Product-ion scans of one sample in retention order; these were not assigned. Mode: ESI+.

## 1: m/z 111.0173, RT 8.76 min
strong (>30%): 97.0087 108.9559

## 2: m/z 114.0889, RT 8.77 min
strong (>30%): 102.5081 110.0158

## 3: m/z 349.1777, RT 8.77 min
strong (>30%): 162.9211
medium (5-30%): 321.8385

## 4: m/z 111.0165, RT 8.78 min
strong (>30%): 79.9962 85.9417 98.9646 109.0191

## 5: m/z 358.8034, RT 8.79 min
strong (>30%): 190.8995
medium (5-30%): 208.9148 240.9162 258.7862 295.2295 312.1781 312.9347 330.1411 357.2070 357.2497

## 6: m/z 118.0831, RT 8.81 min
strong (>30%): 118.0879

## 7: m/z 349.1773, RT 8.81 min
strong (>30%): 349.1814
medium (5-30%): 133.0822 147.1161 289.1562 310.1092
weak (<5%): 284.8177

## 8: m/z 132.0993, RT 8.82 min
strong (>30%): 86.1006 87.0978 116.9703 117.9626 120.0247 132.1001

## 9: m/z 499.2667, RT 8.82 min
strong (>30%): 189.0194 190.8997 193.1403 226.9492 258.9657 263.9164 284.8134 302.8206 304.8195 364.9868 411.8619 437.3395 442.7349 497.3663

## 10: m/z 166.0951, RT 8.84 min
strong (>30%): 166.0970
medium (5-30%): 107.0571 124.0877
weak (<5%): 125.0781

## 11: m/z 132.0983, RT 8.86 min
strong (>30%): 132.1009
medium (5-30%): 86.1006 91.0076 115.9607 118.9660

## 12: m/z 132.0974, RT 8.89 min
strong (>30%): 87.0928 132.0969
medium (5-30%): 86.0969 101.0119 110.0147 116.9683

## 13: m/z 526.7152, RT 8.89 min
strong (>30%): 190.9056 208.9085
medium (5-30%): 109.0793 121.1004 133.0833 211.1004 227.9491 235.2025 255.2328 313.1901 321.3165 327.1962 364.7795 524.4155
weak (<5%): 298.2568

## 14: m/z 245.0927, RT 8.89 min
strong (>30%): 94.0525 122.0597 148.0841 200.1316
medium (5-30%): 158.9606

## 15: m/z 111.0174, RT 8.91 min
strong (>30%): 88.0011 98.0061

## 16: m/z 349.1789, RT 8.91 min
strong (>30%): 349.1793
medium (5-30%): 181.0600 190.8971 303.8236
weak (<5%): 347.1570

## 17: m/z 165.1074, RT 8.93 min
strong (>30%): 84.0390 107.0575 122.0955

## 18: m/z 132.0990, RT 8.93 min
strong (>30%): 86.0938 121.0210 132.0990
medium (5-30%): 86.1113 116.9691 118.9657 125.9580

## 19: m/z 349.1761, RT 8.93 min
strong (>30%): 264.1342 311.8272 347.1638 347.2007 347.3141

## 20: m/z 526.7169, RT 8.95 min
strong (>30%): 183.1476 190.8983 261.1367 290.8331
medium (5-30%): 82.9446 208.9118 399.8033 455.8313 463.7474 465.3069 524.3223 524.4393

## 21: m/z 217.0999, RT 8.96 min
strong (>30%): 133.9325 169.9556

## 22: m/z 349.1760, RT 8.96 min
strong (>30%): 302.8105 308.9463 319.8736 326.9521

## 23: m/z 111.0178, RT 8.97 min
strong (>30%): 97.0080

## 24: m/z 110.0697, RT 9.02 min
strong (>30%): 109.0759 110.0698

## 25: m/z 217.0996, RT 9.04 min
strong (>30%): 217.1018
weak (<5%): 202.1118

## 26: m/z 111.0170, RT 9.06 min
strong (>30%): 110.0724 111.0643 111.0903
medium (5-30%): 111.1276

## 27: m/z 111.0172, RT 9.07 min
strong (>30%): 107.0112

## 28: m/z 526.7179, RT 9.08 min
strong (>30%): 190.8966
medium (5-30%): 147.1281 175.0486 191.9058 208.9083 462.8064 485.6887 523.3870

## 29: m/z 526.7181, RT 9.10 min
strong (>30%): 190.9008
medium (5-30%): 161.0915 168.9238 184.8829 188.9150 191.8947 196.0317 208.9086 222.1210 290.1889 290.8235 314.8991 358.8123 358.9818 455.9837 478.7360 509.3815 525.0992

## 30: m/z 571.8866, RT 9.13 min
strong (>30%): 125.1346 133.0849 161.1224 175.1472 177.2191 184.8856 218.1558 255.2063 279.2883 281.2585 297.2520 381.3540 408.8515 563.9880 569.4575
medium (5-30%): 201.1583 206.8722 256.1232 268.8467 381.2506 381.3178 382.3574 422.9874 543.3437

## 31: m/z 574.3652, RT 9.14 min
strong (>30%): 574.3716
medium (5-30%): 83.0809 113.1355 125.1311 190.8961 191.1767 235.9618 257.2231 336.9850 355.9300 381.3634 383.3611 420.2274 503.6726 525.2845 529.2094 567.3426 571.4609 572.4164
weak (<5%): 570.1619

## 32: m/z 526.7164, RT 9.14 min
strong (>30%): 190.9010
medium (5-30%): 188.9068 192.9189 195.0811 208.9122 208.9347 252.8711 284.8137 297.2539 306.8616 322.8674 337.1030 355.9827 359.1591 362.1934 366.1368 375.9566 398.8295 458.9636 484.1042 503.0742 523.6028
weak (<5%): 358.8452

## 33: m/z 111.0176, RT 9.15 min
strong (>30%): 108.5161

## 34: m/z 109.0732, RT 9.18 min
strong (>30%): 109.0751
medium (5-30%): 100.9573

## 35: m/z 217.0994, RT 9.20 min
strong (>30%): 202.1189

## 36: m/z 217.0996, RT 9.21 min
strong (>30%): 217.1021
medium (5-30%): 90.9748 174.0687
weak (<5%): 80.9503 174.9591

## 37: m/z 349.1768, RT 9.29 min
strong (>30%): 291.1615 302.9485
medium (5-30%): 345.6973

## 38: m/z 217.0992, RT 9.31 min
strong (>30%): 217.1030
medium (5-30%): 82.9442 177.0893

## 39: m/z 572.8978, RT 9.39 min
strong (>30%): 383.3639 384.3653
medium (5-30%): 89.0573 91.0515 95.0873 111.1144 121.8981 123.1161 133.0952 135.1168 147.1202 149.1321 175.1459 177.1068 189.1622 203.1788 217.1883 225.9059 231.2085 234.1871 236.0192 257.2177 281.2460 385.3769 400.7816 418.8073 423.2668 438.1905 508.2982 550.9819 571.3540 572.9041

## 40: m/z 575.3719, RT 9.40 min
strong (>30%): 147.1152 383.3667
medium (5-30%): 117.9592 123.1136 136.1218 175.1503 187.1459 189.1652 203.1778 216.1760 257.0879 276.7985 288.8174 301.2922 320.8055 331.1737 350.2686 352.7920 384.3712 385.3724 400.9663 437.2274 454.8680 505.1796 529.0109 557.0257 572.2212 572.4261 572.8960 573.3878 573.4414 573.4862

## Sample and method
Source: Homo sapiens
Instrument: maXis
Sample: material: facial skin swab; extract: ethanol-water 1:1; clinical group: healthy; method: C18 reverse phase, ESI positive, maXis
Dataset: Shiseido skin samples
Tags: skin, beauty products
